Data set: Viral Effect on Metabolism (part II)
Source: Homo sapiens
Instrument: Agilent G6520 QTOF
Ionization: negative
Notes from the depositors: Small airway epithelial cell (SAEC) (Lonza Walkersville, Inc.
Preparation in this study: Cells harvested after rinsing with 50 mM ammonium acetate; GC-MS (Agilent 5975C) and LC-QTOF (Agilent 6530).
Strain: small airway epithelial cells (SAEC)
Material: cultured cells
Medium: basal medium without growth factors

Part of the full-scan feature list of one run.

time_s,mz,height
1202,414.538,3.0e3
1203,408.281,3.7e3
1203,476.335,2.3e3
1204,414.541,2.6e3
1214,184.985,2.6e3
1215,638.029,3.9e3
1225,549.945,4.3e3
1225,263.475,2.3e3
1226,543.943,6.6e3
1226,587.973,3.6e3
1226,565.928,3.1e3
1227,505.987,1.1e5
1227,527.963,2.9e4
1227,134.047,2.7e3
1228,426.021,1.1e4
1228,158.925,2.1e3
1230,406.542,1.4e4
1230,529.959,3.5e3
1230,346.056,2.2e3
1231,814.091,2.7e3
1232,417.531,2.2e3
1250,247.057,2.2e3
1255,350.999,3.5e3
1256,502.949,9.9e3
1256,524.922,5.4e3
1270,210.919,2.5e3
1276,499.950,2.1e3
1277,463.989,2.3e3
1277,565.939,2.2e3
1278,521.982,3.9e4
1278,543.957,1.1e4
1278,442.015,4.3e3
1279,559.938,3.1e3
1300,505.987,3.0e3
1310,177.043,2.3e3
1311,982.995,3.5e4
1311,966.998,1.9e4
1311,1033.987,1.4e4
1311,1040.038,1.0e4
1311,955.973,9.0e3
1311,141.016,8.8e3
1311,806.988,8.2e3
1311,1176.234,7.1e3
1311,996.013,5.1e3
1311,253.217,2.9e3
1311,284.268,2.5e3
1311,337.235,2.3e3
1334,285.098,2.5e3
1335,176.930,2.1e3
1365,210.920,2.7e3
1370,247.058,2.1e3
1375,234.922,2.3e3
1385,285.098,2.4e3
1387,247.059,2.2e3
1393,257.923,2.7e3
1393,285.097,2.4e3
1401,257.924,2.7e3
1422,259.921,2.2e3
1428,116.962,4.2e3
1434,208.071,3.7e3
1441,138.940,2.7e3
1455,440.871,2.6e3
1457,176.930,2.4e3
1465,335.901,4.3e3
1469,414.875,2.1e3
1473,475.840,2.1e3
1478,414.873,2.6e3
1481,336.898,1.5e4
1482,247.057,2.5e3
1482,395.867,2.4e3
1487,474.841,5.4e3
1491,396.864,9.0e3
1496,337.898,4.3e3
1505,176.931,2.2e3
1513,186.977,2.3e3
1514,186.974,2.8e3
1516,132.936,2.3e3
1519,534.807,2.2e3
1520,210.920,3.3e3
1532,338.896,3.3e3
1533,247.055,2.6e3
1543,370.867,2.6e3
1545,293.890,2.4e3
1553,258.921,9.2e3
1556,288.911,2.2e3
1559,398.862,2.4e3
1563,194.939,5.2e3
1568,247.057,2.5e3
1571,397.864,2.8e3
1574,192.903,2.3e3
1579,352.857,2.6e3
1582,208.934,3.5e3
1587,292.891,9.3e3
1588,310.901,4.6e3
1588,257.925,2.6e3
1588,288.911,2.4e3
1590,247.055,2.6e3
1590,274.881,2.5e3
1591,156.947,4.7e3
1592,232.924,2.2e4
